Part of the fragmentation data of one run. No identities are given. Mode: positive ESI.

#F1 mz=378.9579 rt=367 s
378.9619,999
100.1109,921
129.1017,266
371.3130,182
104.0516,127
156.1017,123
368.2892,123
190.0862,121
372.9577,116
373.2907,107

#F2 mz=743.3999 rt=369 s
133.0850,999
567.9399,663
177.1121,379
743.4041,314
568.4399,305
739.5953,237
560.9316,158
561.9360,158
568.9417,142
385.1476,139

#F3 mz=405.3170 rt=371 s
100.1108,999
340.2593,621
142.0858,546
156.1014,535
378.9622,484
227.1756,421
114.0906,412
199.1804,396
128.1061,385
379.2960,334

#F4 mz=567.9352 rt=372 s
567.9388,999
129.1013,88
133.0851,59
385.2921,57
378.9625,40
257.1973,33
379.2969,25
177.1123,20
338.3060,20
385.7921,19

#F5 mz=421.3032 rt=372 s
100.1108,999
421.3071,350
156.1015,235
128.1059,233
142.0857,215
372.2318,213
245.1318,196
114.0903,192
217.1369,170
358.2159,132

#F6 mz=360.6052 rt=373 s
100.1106,999
156.1016,632
129.1017,397
354.2730,376
128.1063,358
233.1321,329
218.1176,282
199.1808,161
95.0848,156
241.1911,146

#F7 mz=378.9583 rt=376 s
378.9619,999
129.1015,131
100.1107,130
372.9583,121
373.2914,109
374.9601,86
375.2946,53
294.8925,51
376.7797,48
371.3115,43

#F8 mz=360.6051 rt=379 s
100.1108,999
129.1017,383
156.1017,341
128.1057,304
354.2751,244
218.1165,198
233.1322,196
199.1812,194
227.1748,163
154.0852,148

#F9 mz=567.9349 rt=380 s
567.9388,999
133.0853,330
129.1009,135
177.1122,118
385.2919,64
257.1966,38
378.9614,36
559.4302,33
221.1388,32
134.0882,31

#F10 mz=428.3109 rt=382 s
100.1107,999
428.3153,296
156.1013,237
128.1061,180
118.0673,157
372.2315,137
231.1521,127
259.1474,125
129.1020,85
357.2971,84

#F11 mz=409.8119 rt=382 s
100.1108,999
156.1013,539
128.1061,429
340.2596,351
227.1759,286
199.1803,278
142.0857,230
354.2750,224
114.0902,193
129.1022,150

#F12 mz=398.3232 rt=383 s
100.1107,999
156.1011,498
281.1607,328
128.1062,322
354.2750,268
202.1910,202
241.1909,197
398.3248,194
304.1725,160
129.1017,157

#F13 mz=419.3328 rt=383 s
100.1108,999
419.3358,314
156.1012,166
199.1801,149
227.1754,141
371.3127,140
128.1060,133
354.2752,118
241.1912,103
101.1139,69

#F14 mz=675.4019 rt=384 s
183.1491,999
169.1335,962
427.2916,741
675.4068,677
221.1283,603
197.1286,600
249.1236,553
211.1436,493
346.1770,330
445.2449,247

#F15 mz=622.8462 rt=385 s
133.0854,999
619.9517,718
444.8203,707
619.4531,650
329.1817,465
445.3211,449
620.6700,367
304.1541,365
187.1073,362
177.1124,359

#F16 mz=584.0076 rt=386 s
340.2594,999
133.0854,435
444.8210,407
445.3212,338
354.2759,316
467.3579,273
581.9333,232
341.2627,204
177.1122,198
582.4353,197

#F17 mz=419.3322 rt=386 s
100.1107,999
156.1014,325
128.1060,222
419.3358,183
368.2903,113
241.1913,91
213.1958,71
199.1804,68
227.1757,65
101.1141,63

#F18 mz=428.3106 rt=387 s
100.1108,999
156.1013,280
428.3137,279
128.1060,213
372.2310,197
142.0855,138
259.1479,121
245.1320,120
231.1523,110
114.0903,101

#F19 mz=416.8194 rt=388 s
100.1108,999
156.1015,387
128.1062,280
354.2748,115
368.2901,110
199.1805,99
241.1907,95
227.1754,77
213.1962,62
101.1142,57

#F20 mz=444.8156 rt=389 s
100.1105,999
129.1014,519
444.8177,479
156.1015,230
118.0675,211
128.1055,207
441.8423,194
442.3431,192
257.1974,144
354.2753,142

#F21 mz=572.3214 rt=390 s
329.1815,999
187.1073,947
320.1477,714
104.0517,633
568.9301,614
572.3246,591
288.1370,566
569.4288,549
405.3329,498
129.1010,472

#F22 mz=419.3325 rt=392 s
100.1107,999
156.1013,460
128.1060,334
354.2747,247
199.1803,113
241.1908,110
419.3358,99
227.1759,97
368.2905,94
101.1141,69

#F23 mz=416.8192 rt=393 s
100.1108,999
156.1013,582
128.1062,382
354.2746,269
199.1804,124
241.1911,108
227.1758,101
368.2903,90
225.1707,81
112.0859,78

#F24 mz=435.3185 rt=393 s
100.1108,999
435.3220,280
156.1014,248
128.1062,205
118.0676,173
129.1016,165
231.1522,131
386.2476,131
259.1478,122
426.8363,105

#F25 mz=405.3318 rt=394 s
100.1107,999
156.1013,412
202.1912,319
354.2749,314
241.1911,270
128.1062,241
405.3330,177
304.7416,157
224.1644,146
368.2907,89

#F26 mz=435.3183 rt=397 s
100.1108,999
435.3224,266
156.1014,214
128.1061,165
259.1476,115
372.2317,114
231.1523,109
386.2469,89
101.1138,62
371.3129,54

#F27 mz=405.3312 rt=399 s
100.1108,999
156.1013,296
368.2906,187
128.1062,164
241.1911,147
188.1754,141
311.7486,136
405.3331,114
129.1015,112
248.1990,105

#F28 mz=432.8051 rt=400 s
100.1108,999
156.1013,269
128.1062,181
372.2310,144
259.1472,119
129.1016,113
231.1524,112
386.2467,85
101.1135,70
118.0673,67

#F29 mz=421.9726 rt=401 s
100.1107,999
156.1012,522
368.2904,363
128.1062,170
241.1909,162
225.1706,120
213.1960,116
382.3062,90
419.3354,78
255.2064,75

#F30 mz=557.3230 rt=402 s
555.3977,999
424.3317,984
133.0847,967
423.8304,925
554.9258,532
426.3415,487
368.2917,477
100.1105,435
177.1111,434
448.3810,358

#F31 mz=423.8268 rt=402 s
100.1107,999
156.1013,440
128.1061,250
368.2905,218
241.1909,117
423.8303,109
213.1959,86
225.1705,85
101.1141,66
112.0859,62

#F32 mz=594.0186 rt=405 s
133.0854,999
177.1120,773
155.0984,412
199.1254,381
124.0802,375
221.1383,351
102.0664,295
340.2585,249
243.1511,248
146.0935,178

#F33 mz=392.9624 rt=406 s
392.9644,999
129.1013,707
390.7025,646
156.1378,568
390.9606,483
391.2042,369
391.2941,345
385.2926,328
341.1668,258
386.9597,192

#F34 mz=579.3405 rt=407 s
579.3339,999
577.3997,878
576.9008,773
133.0858,750
329.1833,545
575.4452,457
575.8904,306
177.1131,296
187.1071,290
288.1364,287

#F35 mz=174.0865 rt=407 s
144.0438,999
130.0646,962
159.0687,379
131.0716,379
116.0485,221
117.0550,149
146.0955,145
115.0525,125
145.0472,111
128.0601,110

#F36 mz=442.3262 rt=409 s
100.1108,999
442.3297,250
156.1013,205
386.2478,170
128.1063,169
259.1472,118
231.1526,108
101.1139,65
371.3123,65
118.0673,43

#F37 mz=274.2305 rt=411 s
129.1016,999
144.0434,305
95.0846,301
257.1962,246
109.1002,148
123.1161,136
238.2158,129
196.2051,119
147.1136,114
243.1818,111

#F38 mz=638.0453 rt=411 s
133.0853,999
177.1120,820
199.1253,386
124.0800,385
155.0985,381
221.1396,360
102.0662,247
146.0926,242
265.1649,238
243.1515,207

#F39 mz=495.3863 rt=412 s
133.0853,999
102.0662,781
129.1018,670
124.0798,651
100.1105,649
177.1127,359
146.0934,277
144.0772,267
340.2608,267
166.0899,195

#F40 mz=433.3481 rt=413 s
100.1107,999
156.1013,201
368.2904,199
128.1061,170
433.3515,162
241.1909,99
213.1959,89
371.3125,65
101.1140,65
369.2935,42

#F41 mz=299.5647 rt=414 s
129.1015,999
129.0689,593
95.0842,242
257.1970,236
266.2025,195
275.2079,195
157.0642,159
192.1022,147
133.0647,145
175.0754,130

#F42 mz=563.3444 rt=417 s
133.0850,999
166.0902,678
144.0764,590
560.9119,584
177.1114,543
102.0663,468
188.1029,437
561.4148,389
124.0795,329
329.1815,290

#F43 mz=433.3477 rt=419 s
100.1108,999
368.2907,215
156.1013,202
433.3513,168
128.1062,158
241.1910,107
213.1960,90
101.1141,68
371.3122,59
369.2940,44

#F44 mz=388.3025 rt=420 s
388.3053,999
385.2925,207
129.1015,112
382.3016,101
385.7933,69
376.7810,47
382.9673,42
257.1971,38
295.2260,35
386.2944,31

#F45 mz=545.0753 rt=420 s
133.0852,999
177.1125,754
124.0797,464
102.0663,459
155.0988,412
146.0930,340
221.1385,338
199.1251,283
265.1646,168
168.1072,152

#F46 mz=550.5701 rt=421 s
133.0855,999
177.1120,773
388.3061,654
124.0797,521
102.0661,508
221.1379,392
146.0927,381
155.0981,369
199.1254,223
512.2519,219

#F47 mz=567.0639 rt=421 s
133.0853,999
177.1120,631
124.0797,483
102.0663,454
155.0984,387
146.0932,353
221.1381,331
199.1247,270
168.1068,177
265.1646,141

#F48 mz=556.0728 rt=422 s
133.0851,999
177.1121,630
124.0797,475
155.0983,444
102.0664,417
221.1379,353
146.0930,328
199.1251,223
441.8409,205
168.1067,152

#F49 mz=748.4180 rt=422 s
133.0847,999
530.2620,542
512.2503,404
177.1111,383
221.1383,338
413.1821,251
166.0898,237
581.9594,199
188.1029,198
254.1413,178

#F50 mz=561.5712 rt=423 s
133.0853,999
177.1126,678
102.0661,469
441.8415,445
124.0801,421
146.0933,405
155.0986,358
221.1378,353
448.8486,270
442.3426,262

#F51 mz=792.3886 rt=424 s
413.1814,999
512.2503,737
431.1918,367
159.0913,326
530.2605,285
130.0645,248
414.1854,245
513.2525,215
312.1339,193
296.1239,190

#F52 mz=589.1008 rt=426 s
133.0852,999
304.1540,797
177.1121,647
124.0798,542
560.9135,423
102.0661,419
155.0983,395
146.0933,383
221.1388,349
567.9212,302

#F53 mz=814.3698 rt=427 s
304.1544,999
133.0852,635
581.9548,420
574.9462,347
177.1125,309
582.4550,301
129.0689,258
102.0661,232
814.3753,198
305.1578,183

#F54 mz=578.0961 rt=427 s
133.0853,999
420.8438,722
304.1556,685
124.0795,629
177.1124,576
102.0662,474
416.3542,469
155.0981,460
146.0943,358
421.3445,304

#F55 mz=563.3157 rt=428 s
560.9134,999
561.4156,643
304.1533,631
133.0855,349
102.0667,344
177.1116,247
124.0795,231
129.0690,165
146.0932,154
305.1597,143

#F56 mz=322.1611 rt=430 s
129.0691,999
133.0641,246
157.0645,130
115.0533,118
130.0726,110
128.0612,65
132.0801,59
192.1016,56
175.0752,56
134.0674,24

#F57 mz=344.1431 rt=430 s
344.1472,999
129.1007,232
114.0906,147
129.0692,137
133.0636,132
100.1114,107
326.1370,94
157.0644,67
128.1057,64
132.0795,47

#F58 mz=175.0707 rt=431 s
130.0645,999
128.0617,920
129.0691,736
131.0720,395
115.0537,297
103.0529,262
155.0599,250
159.0680,191
144.0440,190
146.0965,165

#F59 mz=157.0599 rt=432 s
128.0602,999
155.0593,458
127.0540,409
129.0664,191
129.0436,142
143.0728,132
126.0455,119
132.0807,83
102.0412,78
103.0510,72

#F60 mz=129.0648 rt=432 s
102.0441,999
129.0669,331
127.0546,296
105.0428,194
126.0452,181
117.0584,163
105.0665,137
103.0509,128
115.0509,95
104.0551,62

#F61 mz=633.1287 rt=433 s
133.0854,999
212.2006,951
177.1127,738
304.1545,735
124.0795,558
155.0985,519
310.1787,507
102.0663,449
227.1750,398
221.1391,396

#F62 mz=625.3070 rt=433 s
304.1542,999
100.1107,371
129.0692,302
305.1574,184
368.2901,150
175.0749,140
157.0647,130
102.0663,108
133.0857,97
129.1020,88

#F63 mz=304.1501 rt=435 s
129.0690,999
133.0641,275
115.0533,139
157.0645,128
130.0723,104
128.0612,88
132.0800,42
175.0753,39
192.1016,31
155.0602,22

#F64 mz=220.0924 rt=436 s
146.0592,999
146.0949,165
147.0641,127
174.0905,122
131.0723,121
130.0650,75
118.0645,61
105.0321,44
192.0934,34
191.0859,30

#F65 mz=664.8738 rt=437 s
344.1465,999
342.2019,394
329.1819,247
345.1498,179
225.1232,168
473.2424,163
243.1339,144
187.1075,121
314.2069,99
428.2491,70

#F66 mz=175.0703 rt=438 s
130.0645,999
131.0722,765
159.0671,294
146.0947,260
144.0440,227
117.0563,136
115.0532,129
146.0588,110
103.0520,106
128.0610,102

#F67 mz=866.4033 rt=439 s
802.4084,999
133.0858,716
803.4103,595
177.1119,534
102.0664,378
129.1014,364
866.4070,359
144.0759,342
124.0804,305
100.1101,279

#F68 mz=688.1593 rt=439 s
133.0850,999
177.1125,522
221.1388,342
124.0791,321
155.0987,317
102.0661,258
146.0937,240
168.1077,211
144.0777,190
199.1249,180

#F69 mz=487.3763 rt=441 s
100.1108,999
368.2902,507
156.1014,419
241.1910,185
128.1063,171
133.0857,162
382.3068,159
124.0796,138
487.3805,131
283.2013,116

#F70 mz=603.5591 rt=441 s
133.0852,999
177.1120,657
124.0797,547
102.0662,421
146.0931,390
155.0984,352
221.1379,330
199.1254,222
168.1067,202
243.1509,165

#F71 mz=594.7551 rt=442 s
133.0851,999
177.1122,693
102.0665,503
124.0798,502
146.0933,370
155.0985,309
221.1381,263
199.1251,249
168.1070,162
166.0900,161

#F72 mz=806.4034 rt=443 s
413.1817,999
526.2661,617
431.1928,456
133.0854,397
159.0914,332
527.2692,257
312.1346,248
544.2773,241
130.0644,240
414.1838,207

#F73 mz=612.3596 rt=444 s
133.0853,999
177.1120,624
124.0797,489
102.0663,441
146.0931,401
221.1382,339
155.0986,337
168.1068,224
199.1253,215
166.0902,169

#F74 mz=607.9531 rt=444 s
604.8670,999
133.0853,707
605.3676,569
177.1119,408
102.0662,369
124.0799,332
146.0933,269
221.1384,261
155.0984,253
605.8688,249

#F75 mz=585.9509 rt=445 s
133.0854,999
177.1125,669
102.0661,505
146.0929,409
124.0794,404
199.1241,302
221.1378,291
155.0982,283
168.1075,215
144.0757,173

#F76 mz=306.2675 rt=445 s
95.0842,999
109.0998,954
119.0845,849
279.7471,587
306.2718,571
135.1156,546
129.1021,494
107.0842,352
121.1002,351
97.0999,326

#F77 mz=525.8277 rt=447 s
525.8323,999
133.0853,486
102.0661,383
124.0796,274
329.1823,237
100.1105,225
511.8343,219
146.0932,212
354.2762,211
155.0976,173

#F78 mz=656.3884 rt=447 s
133.0854,999
177.1124,631
124.0799,417
146.0931,386
221.1384,363
155.0985,324
102.0665,317
199.1250,257
168.1070,204
265.1647,137

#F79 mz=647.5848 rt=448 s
133.0853,999
177.1123,582
124.0798,499
580.9291,481
146.0930,392
102.0664,360
221.1387,323
155.0983,304
581.4304,299
166.0907,268

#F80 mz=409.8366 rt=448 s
406.6980,999
407.1978,675
154.0859,513
409.8417,313
400.8355,310
130.0645,275
350.1550,253
392.3214,238
335.1393,208
205.0969,193

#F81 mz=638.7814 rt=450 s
133.0855,999
177.1122,667
102.0662,554
124.0799,529
221.1379,388
146.0934,370
155.0986,344
199.1250,230
168.1068,197
573.9203,169

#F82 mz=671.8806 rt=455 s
133.0852,999
342.2023,621
177.1122,610
102.0657,441
124.0796,414
144.0763,325
225.1232,307
329.1818,291
146.0931,278
473.2434,260

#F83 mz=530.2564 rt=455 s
133.0853,999
102.0662,912
124.0793,555
100.1109,525
177.1120,376
146.0934,233
155.0988,174
128.1059,128
144.0770,118
368.2920,97

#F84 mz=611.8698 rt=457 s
133.0853,999
611.8745,882
124.0797,683
102.0664,667
177.1122,566
146.0933,370
272.1609,253
173.0923,232
155.0986,225
221.1386,193

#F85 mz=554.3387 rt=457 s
133.0853,999
102.0663,625
124.0799,583
177.1121,490
146.0935,316
100.1107,230
155.0985,229
221.1386,145
168.1068,142
144.0763,131

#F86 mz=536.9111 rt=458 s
100.1108,999
354.2748,800
133.0852,768
368.2903,536
102.0662,529
124.0796,469
177.1123,310
146.0932,306
495.3905,288
355.2783,201

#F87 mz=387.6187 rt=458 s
129.1013,999
384.8011,567
382.2899,510
100.1112,446
346.1432,438
385.2899,365
381.9533,328
308.9754,213
338.3027,208
95.0846,195

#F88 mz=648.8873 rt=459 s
133.0853,999
124.0798,646
177.1124,573
102.0664,520
146.0926,388
155.0987,222
168.1069,217
221.1380,208
144.0759,178
199.1253,177

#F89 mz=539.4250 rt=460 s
133.0853,999
100.1109,846
102.0661,842
124.0800,734
354.2751,604
177.1122,515
146.0930,392
368.2913,344
155.0984,313
340.2603,237

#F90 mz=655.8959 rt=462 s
342.2022,999
329.1822,628
133.0853,619
455.2867,570
225.1234,394
124.0798,369
243.1337,355
102.0661,340
177.1121,337
314.2070,290

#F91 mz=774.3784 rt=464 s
159.0916,999
263.1424,898
312.1345,626
395.1717,526
413.1819,521
133.0854,457
512.2508,352
270.1234,331
130.0648,330
494.2405,299

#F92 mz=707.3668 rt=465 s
133.0848,999
102.0661,501
177.1117,420
124.0801,385
146.0934,281
144.0770,195
117.0897,122
166.0907,113
155.0990,113
129.1024,84

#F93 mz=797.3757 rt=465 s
133.0853,999
177.1125,456
797.3690,438
102.0663,371
733.3884,333
124.0797,300
166.0902,286
144.0760,270
188.1025,257
117.0906,202

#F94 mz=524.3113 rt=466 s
133.0852,999
102.0665,972
124.0797,837
100.1105,508
177.1116,395
146.0929,267
304.1534,245
160.0750,200
156.1005,196
155.0978,185

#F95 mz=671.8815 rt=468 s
356.2181,999
133.0853,879
329.1820,819
177.1124,549
487.2584,514
102.0660,500
124.0798,449
187.1078,393
428.2498,343
146.0932,339

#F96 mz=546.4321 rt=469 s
100.1107,999
133.0854,893
102.0663,755
124.0798,639
177.1123,501
368.2901,500
354.2749,450
146.0925,424
155.0985,255
156.1015,228

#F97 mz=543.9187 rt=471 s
100.1108,999
133.0854,848
102.0664,702
124.0799,677
368.2903,539
156.1010,492
177.1120,471
146.0937,351
155.0984,220
354.2745,207

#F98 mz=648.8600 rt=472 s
328.1863,999
133.0853,613
124.0795,414
300.1915,393
102.0664,369
177.1119,357
459.2267,308
329.1867,265
129.1014,255
172.0969,228

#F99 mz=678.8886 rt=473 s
370.2331,999
329.1815,748
253.1545,627
133.0850,466
501.2738,443
271.1650,418
187.1076,360
124.0796,319
342.2383,279
102.0662,251

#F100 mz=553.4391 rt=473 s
100.1107,999
368.2905,958
133.0853,271
124.0797,201
241.1907,194
102.0660,192
369.2935,188
495.3888,182
177.1118,144
213.1962,123

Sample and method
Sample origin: Photorhabdus or Xenorhabdus
Instrument: impact
Preparation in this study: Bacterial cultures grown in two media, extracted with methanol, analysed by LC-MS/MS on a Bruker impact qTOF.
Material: bacterial culture extract
Extract: methanol
Method: Bruker impact qTOF LC-MS/MS
Dataset: PhotoXeno Thai screen
Keywords: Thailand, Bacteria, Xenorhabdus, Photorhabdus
